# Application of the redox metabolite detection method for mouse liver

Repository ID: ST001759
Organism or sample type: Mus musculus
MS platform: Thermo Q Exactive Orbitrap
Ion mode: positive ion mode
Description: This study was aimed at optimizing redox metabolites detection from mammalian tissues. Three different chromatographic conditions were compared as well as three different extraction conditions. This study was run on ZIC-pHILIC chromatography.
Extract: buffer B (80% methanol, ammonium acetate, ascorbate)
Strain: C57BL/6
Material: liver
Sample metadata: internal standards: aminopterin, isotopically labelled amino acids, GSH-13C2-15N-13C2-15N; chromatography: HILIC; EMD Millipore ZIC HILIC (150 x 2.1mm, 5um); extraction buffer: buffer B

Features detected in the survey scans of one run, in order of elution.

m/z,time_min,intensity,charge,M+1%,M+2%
158.118,9.55,2.8e4,-,-,-
384.115,9.58,1.5e5,-,-,-
347.101,9.58,1.1e5,-,-,-
198.089,9.58,1.0e5,-,-,-
465.376,9.58,5.7e4,-,-,-
280.104,9.58,5.5e4,-,-,-
91.058,9.58,5.0e4,-,-,-
235.055,9.58,4.5e4,-,-,-
178.123,9.58,4.5e4,-,-,-
888.812,9.58,4.3e4,-,-,-
588.446,9.58,4.2e4,-,-,-
708.487,9.58,4.1e4,-,-,-
497.109,9.58,4.0e4,-,-,-
280.162,9.58,3.8e4,-,-,-
74.098,9.60,1.3e5,-,-,-
210.196,9.60,7.5e4,-,-,-
272.035,9.60,5.3e4,-,-,-
488.300,9.60,4.9e4,-,-,-
471.104,9.60,4.8e4,-,-,-
392.148,9.60,4.0e4,-,-,-
86.060,9.63,2.4e5,-,-,-
175.071,9.63,1.2e5,-,-,-
681.119,9.63,1.0e5,-,-,-
148.066,9.63,9.7e4,-,-,-
332.145,9.63,9.5e4,-,-,-
675.104,9.63,9.3e4,-,-,-
130.052,9.63,6.7e4,-,-,-
338.182,9.63,4.0e4,-,-,-
87.044,9.65,2.8e5,-,-,-
227.114,9.65,1.6e5,-,-,-
493.091,9.65,1.2e5,-,-,-
523.146,9.65,1.1e5,-,-,-
266.123,9.65,7.7e4,-,-,-
252.107,9.65,7.7e4,-,-,-
458.030,9.65,5.8e4,-,-,-
464.047,9.65,5.5e4,-,-,-
101.060,9.65,5.5e4,-,-,-
627.174,9.65,4.9e4,-,-,-
155.118,9.65,4.5e4,-,-,-
195.088,9.65,4.4e4,-,-,-
167.154,9.65,4.3e4,-,-,-
310.176,9.65,4.2e4,-,-,-
153.091,9.65,4.0e4,-,-,-
327.077,9.65,3.9e4,-,-,-
148.097,9.65,3.8e4,-,-,-
204.042,9.65,3.3e4,-,-,-
148.108,9.65,2.9e4,-,-,-
470.144,9.68,2.3e5,-,-,-
154.074,9.68,1.8e5,-,-,-
374.037,9.68,1.2e5,-,-,-
545.129,9.68,8.8e4,-,-,-
149.058,9.68,7.5e4,-,-,-
567.111,9.68,7.0e4,-,-,-
562.095,9.68,6.8e4,-,-,-
247.092,9.68,6.7e4,-,-,-
244.165,9.68,6.6e4,-,-,-
477.113,9.68,6.0e4,-,-,-
250.051,9.68,5.7e4,-,-,-
368.029,9.68,4.9e4,-,-,-
131.034,9.68,4.8e4,-,-,-
145.061,9.68,4.5e4,-,-,-
141.139,9.68,3.2e4,-,-,-
177.091,9.68,3.1e4,-,-,-
132.054,9.68,2.8e4,-,-,-
192.024,9.70,2.6e5,-,-,-
205.053,9.70,2.0e5,-,-,-
148.067,9.70,1.2e5,-,-,-
227.034,9.70,1.0e5,-,-,-
156.964,9.70,8.3e4,-,-,-
161.128,9.70,8.2e4,-,-,-
333.060,9.70,6.0e4,-,-,-
568.184,9.70,5.7e4,-,-,-
278.123,9.70,5.6e4,-,-,-
288.105,9.70,5.2e4,-,-,-
220.177,9.70,3.7e4,-,-,-
226.038,9.70,2.9e4,-,-,-
513.139,9.73,2.5e5,-,-,-
234.077,9.73,1.2e5,-,-,-
260.027,9.73,1.2e5,-,-,-
145.050,9.73,1.1e5,-,-,-
491.157,9.73,1.1e5,-,-,-
172.072,9.73,9.5e4,-,-,-
285.119,9.73,6.1e4,-,-,-
433.167,9.73,6.1e4,-,-,-
328.111,9.73,4.2e4,-,-,-
185.117,9.73,3.7e4,-,-,-
146.081,9.73,2.7e4,-,-,-
222.029,9.75,1.7e5,-,-,-
198.053,9.75,1.6e5,-,-,-
264.107,9.75,9.4e4,-,-,-
604.043,9.75,7.2e4,-,-,-
198.037,9.75,6.2e4,-,-,-
178.009,9.75,5.7e4,-,-,-
399.347,9.75,4.6e4,-,-,-
611.183,9.75,4.4e4,-,-,-
122.096,9.75,4.3e4,-,-,-
447.026,9.75,4.1e4,-,-,-
408.272,9.75,3.7e4,-,-,-
336.311,9.75,3.7e4,-,-,-
289.273,9.75,3.5e4,-,-,-
250.093,9.78,2.6e5,-,-,-
202.071,9.78,2.1e5,-,-,-
405.145,9.78,1.6e5,-,-,-
421.111,9.78,1.3e5,-,-,-
198.085,9.78,1.2e5,-,-,-
246.097,9.78,8.7e4,-,-,-
246.156,9.78,8.4e4,-,-,-
340.028,9.78,8.2e4,-,-,-
395.160,9.78,8.0e4,-,-,-
130.061,9.78,6.3e4,-,-,-
228.037,9.78,5.8e4,-,-,-
335.115,9.78,5.7e4,-,-,-
775.133,9.78,5.1e4,-,-,-
252.123,9.78,5.0e4,-,-,-
284.032,9.78,4.7e4,-,-,-
131.118,9.78,3.9e4,-,-,-
184.099,9.78,3.6e4,-,-,-
431.119,9.78,3.2e4,-,-,-
556.441,9.78,2.9e4,-,-,-
400.050,9.80,1.7e5,-,-,-
111.092,9.80,1.5e5,-,-,-
184.141,9.80,1.4e5,-,-,-
531.136,9.80,1.2e5,-,-,-
427.106,9.80,1.1e5,-,-,-
176.055,9.80,1.1e5,-,-,-
263.049,9.80,9.2e4,-,-,-
765.125,9.80,8.7e4,-,-,-
158.045,9.80,7.2e4,-,-,-
184.103,9.80,5.8e4,-,-,-
432.041,9.80,5.6e4,-,-,-
389.121,9.80,5.2e4,-,-,-
357.283,9.80,4.6e4,-,-,-
271.090,9.80,4.5e4,-,-,-
460.269,9.80,4.5e4,-,-,-
164.092,9.80,4.4e4,-,-,-
542.067,9.80,4.4e4,-,-,-
472.339,9.80,4.3e4,-,-,-
250.188,9.80,4.2e4,-,-,-
372.065,9.80,4.2e4,-,-,-
232.959,9.80,4.1e4,-,-,-
115.112,9.80,4.1e4,-,-,-
184.008,9.83,1.9e5,-,-,-
113.107,9.83,1.5e5,-,-,-
116.107,9.83,1.1e5,-,-,-
184.057,9.83,9.7e4,-,-,-
86.096,9.83,9.4e4,-,-,-
184.092,9.83,8.1e4,-,-,-
184.045,9.83,8.0e4,-,-,-
184.053,9.83,7.6e4,-,-,-
104.107,9.83,6.3e4,-,-,-
184.095,9.83,5.8e4,-,-,-
229.235,9.83,4.6e4,-,-,-
280.104,9.83,4.1e4,-,-,-
559.094,9.83,3.9e4,-,-,-
281.057,9.83,3.8e4,-,-,-
743.145,9.85,1.3e5,-,-,-
410.058,9.85,5.9e4,-,-,-
294.227,9.85,5.8e4,-,-,-
386.054,9.85,4.9e4,-,-,-
179.064,9.85,4.5e4,-,-,-
358.980,9.85,3.7e4,-,-,-
253.180,9.85,3.7e4,-,-,-
186.185,9.85,3.7e4,-,-,-
71.073,9.85,3.3e4,-,-,-
298.096,9.88,2.9e5,-,-,-
416.054,9.88,1.5e5,-,-,-
88.039,9.88,1.4e5,-,-,-
364.072,9.88,1.0e5,-,-,-
572.065,9.88,9.7e4,-,-,-
566.047,9.88,8.8e4,-,-,-
754.073,9.88,8.4e4,-,-,-
582.993,9.88,8.4e4,-,-,-
570.457,9.88,5.6e4,-,-,-
80.973,9.88,5.0e4,-,-,-
436.074,9.88,4.8e4,-,-,-
220.082,9.88,4.7e4,-,-,-
117.102,9.88,4.2e4,-,-,-
271.103,9.88,3.8e4,-,-,-
233.174,9.88,3.7e4,-,-,-
166.086,9.88,3.6e4,-,-,-
178.036,9.88,3.2e4,-,-,-
239.127,9.88,2.8e4,-,-,-
216.985,9.90,2.3e5,-,-,-
345.105,9.90,2.0e5,-,-,-
356.086,9.90,1.6e5,-,-,-
251.994,9.90,1.1e5,-,-,-
116.034,9.90,8.9e4,-,-,-
270.097,9.90,8.2e4,-,-,-
351.040,9.90,7.7e4,-,-,-
611.102,9.90,7.3e4,-,-,-
113.071,9.90,7.2e4,-,-,-
390.962,9.90,6.6e4,-,-,-
293.021,9.90,6.0e4,-,-,-
727.008,9.90,5.3e4,-,-,-
347.156,9.90,5.2e4,-,-,-
141.139,9.90,4.5e4,-,-,-
82.014,9.90,3.5e4,-,-,-
156.042,9.90,3.4e4,-,-,-
561.012,9.93,2.9e5,-,-,-
302.063,9.93,2.1e5,-,-,-
155.010,9.93,1.6e5,-,-,-
405.000,9.93,1.1e5,-,-,-
324.045,9.93,1.1e5,-,-,-
139.055,9.93,6.1e4,-,-,-
236.017,9.93,5.6e4,-,-,-
410.980,9.93,5.6e4,-,-,-
404.962,9.93,5.5e4,-,-,-
488.300,9.93,5.5e4,-,-,-
232.169,9.93,5.0e4,-,-,-
327.078,9.93,4.6e4,-,-,-
187.080,9.93,4.4e4,-,-,-
576.977,9.93,4.3e4,-,-,-
539.017,9.93,4.2e4,-,-,-
241.154,9.93,4.2e4,-,-,-
431.384,9.93,4.2e4,-,-,-
580.322,9.93,4.0e4,-,-,-
276.994,9.93,3.8e4,-,-,-
256.263,9.93,3.8e4,-,-,-
139.112,9.93,3.6e4,-,-,-
277.043,9.93,3.3e4,-,-,-
190.047,9.95,2.3e5,-,-,-
353.020,9.95,1.4e5,-,-,-
382.981,9.95,1.3e5,-,-,-
554.995,9.95,1.2e5,-,-,-
375.002,9.95,1.1e5,-,-,-
199.017,9.95,9.0e4,-,-,-
176.962,9.95,8.3e4,-,-,-
426.983,9.95,7.6e4,-,-,-
619.017,9.95,7.3e4,-,-,-
810.009,9.95,5.4e4,-,-,-
186.052,9.95,4.9e4,-,-,-
816.024,9.95,4.7e4,-,-,-
163.079,9.95,4.7e4,-,-,-
156.138,9.95,4.4e4,-,-,-
412.943,9.95,3.9e4,-,-,-
208.191,9.95,2.8e4,-,-,-
123.117,9.95,2.8e4,-,-,-
253.008,9.98,2.8e5,-,-,-
272.980,9.98,1.7e5,-,-,-
284.053,9.98,1.6e5,-,-,-
572.488,9.98,1.5e5,1,35,-
425.022,9.98,1.3e5,-,-,-
855.065,9.98,1.2e5,-,-,-
327.046,9.98,1.0e5,-,-,-
600.050,9.98,1.0e5,-,-,-
877.045,9.98,9.3e4,-,-,-
296.056,9.98,8.6e4,-,-,-
210.977,9.98,8.4e4,-,-,-
258.984,9.98,7.8e4,-,-,-
447.004,9.98,6.0e4,-,-,-
327.023,9.98,6.0e4,-,-,-
600.519,9.98,4.3e4,-,-,-
465.992,9.98,4.3e4,-,-,-
520.436,9.98,3.1e4,-,-,-
218.150,10.00,2.3e5,-,-,-
97.028,10.00,1.3e5,-,-,-
491.033,10.00,1.3e5,-,-,-
336.140,10.00,1.3e5,-,-,-
120.065,10.00,9.8e4,-,-,-
468.016,10.00,9.4e4,-,-,-
482.198,10.00,7.0e4,-,-,-
145.061,10.00,5.1e4,-,-,-
415.211,10.00,4.8e4,-,-,-
174.992,10.00,4.1e4,-,-,-
310.113,10.04,2.2e5,-,-,-
335.063,10.04,1.7e5,-,-,-
752.071,10.04,1.3e5,-,-,-
339.070,10.04,1.1e5,-,-,-
275.052,10.04,9.2e4,-,-,-
541.021,10.04,8.4e4,-,-,-
292.102,10.04,7.3e4,-,-,-
238.092,10.04,4.2e4,-,-,-
774.054,10.07,9.3e4,-,-,-
388.181,10.07,7.2e4,-,-,-
325.112,10.07,6.1e4,-,-,-
340.393,10.07,4.4e4,-,-,-
159.138,10.07,3.1e4,-,-,-
245.113,10.11,2.8e5,-,-,-
97.028,10.11,2.3e5,-,-,-
213.016,10.11,1.7e5,-,-,-
671.061,10.11,1.7e5,-,-,-
649.078,10.11,1.4e5,-,-,-
342.069,10.11,9.1e4,-,-,-
370.101,10.11,8.6e4,-,-,-
625.115,10.11,7.1e4,-,-,-
457.169,10.11,6.2e4,-,-,-
488.301,10.11,3.8e4,-,-,-
239.034,10.11,3.6e4,-,-,-
141.139,10.11,3.6e4,-,-,-
149.060,10.11,3.2e4,-,-,-
151.087,10.11,2.7e4,-,-,-
405.009,10.15,2.1e5,-,-,-
360.150,10.15,2.0e5,-,-,-
422.036,10.15,1.9e5,-,-,-
188.055,10.15,1.9e5,-,-,-
142.050,10.15,1.0e5,-,-,-
168.065,10.15,8.1e4,-,-,-
954.104,10.15,8.1e4,-,-,-
381.100,10.15,7.2e4,-,-,-
932.123,10.15,7.1e4,-,-,-
376.144,10.15,6.5e4,-,-,-
435.300,10.15,6.5e4,-,-,-
196.073,10.15,6.4e4,-,-,-
404.016,10.15,5.3e4,-,-,-
813.149,10.15,4.5e4,-,-,-
372.066,10.15,3.7e4,-,-,-
426.991,10.15,3.4e4,-,-,-
357.283,10.15,3.2e4,-,-,-
335.074,10.15,3.0e4,-,-,-
117.102,10.15,2.8e4,-,-,-
353.112,10.18,2.8e5,-,-,-
369.007,10.18,1.6e5,-,-,-
74.098,10.18,8.8e4,-,-,-
112.051,10.18,7.1e4,-,-,-
646.037,10.18,5.6e4,-,-,-
369.428,10.18,4.9e4,-,-,-
280.103,10.18,4.8e4,-,-,-
282.118,10.18,4.7e4,-,-,-
428.176,10.18,4.2e4,-,-,-
360.060,10.18,4.2e4,-,-,-
187.080,10.18,4.2e4,-,-,-
167.154,10.18,4.0e4,-,-,-
324.059,10.18,3.9e4,-,-,-
264.039,10.18,3.5e4,-,-,-
139.112,10.18,3.3e4,-,-,-
265.179,10.18,3.3e4,-,-,-
611.183,10.18,2.8e4,-,-,-
251.047,10.18,2.7e4,-,-,-
511.097,10.22,1.9e5,1,22,-
652.053,10.22,1.7e5,1,19,-
227.064,10.22,1.6e5,-,-,-
260.053,10.22,1.3e5,-,-,-
191.066,10.22,1.0e5,-,-,-
182.058,10.22,7.6e4,-,-,-
472.002,10.22,5.5e4,-,-,-
157.080,10.22,5.1e4,-,-,-
365.105,10.26,2.6e5,-,-,-
172.072,10.26,1.6e5,-,-,-
450.158,10.26,9.8e4,-,-,-
214.969,10.26,8.5e4,-,-,-
674.034,10.26,4.8e4,-,-,-
282.035,10.26,4.5e4,-,-,-
408.272,10.26,4.0e4,-,-,-
110.071,10.26,4.0e4,-,-,-
148.025,10.26,3.9e4,-,-,-
241.154,10.26,3.5e4,-,-,-
159.149,10.26,3.2e4,-,-,-
332.156,10.26,3.0e4,-,-,-
460.269,10.26,2.7e4,-,-,-
231.097,10.29,1.8e5,-,-,-
262.103,10.29,1.1e5,-,-,-
276.166,10.29,4.7e4,-,-,-
438.379,10.29,4.7e4,-,-,-
381.079,10.29,4.2e4,-,-,-
284.085,10.29,3.9e4,-,-,-
229.235,10.29,3.3e4,-,-,-
186.149,10.29,2.8e4,-,-,-
439.142,10.33,1.6e5,-,-,-
126.103,10.33,7.0e4,-,-,-
213.048,10.33,6.2e4,-,-,-
144.928,10.33,5.3e4,-,-,-
136.950,10.33,4.2e4,-,-,-
255.064,10.33,3.9e4,-,-,-
178.035,10.33,3.7e4,-,-,-
155.118,10.33,2.8e4,-,-,-
187.071,10.33,2.7e4,-,-,-
305.134,10.37,2.7e5,-,-,-
128.954,10.37,2.6e5,-,-,-
132.077,10.37,2.5e5,-,-,-
204.123,10.37,2.5e5,-,-,-
252.108,10.37,2.0e5,-,-,-
234.077,10.37,1.3e5,-,-,-
208.118,10.37,1.2e5,-,-,-
719.083,10.37,8.9e4,-,-,-
415.000,10.37,7.4e4,-,-,-
261.144,10.37,6.8e4,-,-,-
250.051,10.37,6.6e4,-,-,-
202.922,10.37,6.2e4,-,-,-
274.990,10.37,5.6e4,-,-,-
129.139,10.37,5.3e4,-,-,-
358.980,10.37,4.6e4,-,-,-
176.086,10.37,4.5e4,-,-,-
143.040,10.37,3.9e4,-,-,-
117.102,10.37,3.5e4,-,-,-
121.040,10.37,3.4e4,-,-,-
412.050,10.37,3.4e4,-,-,-
431.384,10.37,3.1e4,-,-,-
125.107,10.37,3.0e4,-,-,-
128.071,10.37,3.0e4,-,-,-
424.363,10.37,2.9e4,-,-,-
239.102,10.37,2.8e4,-,-,-
149.060,10.37,2.8e4,-,-,-
380.337,10.37,2.8e4,-,-,-
472.339,10.37,2.6e4,-,-,-
697.101,10.40,1.1e5,-,-,-
561.197,10.40,1.1e5,-,-,-
275.171,10.40,9.7e4,-,-,-
231.026,10.40,5.5e4,-,-,-
387.010,10.40,5.5e4,-,-,-
427.031,10.40,5.3e4,-,-,-
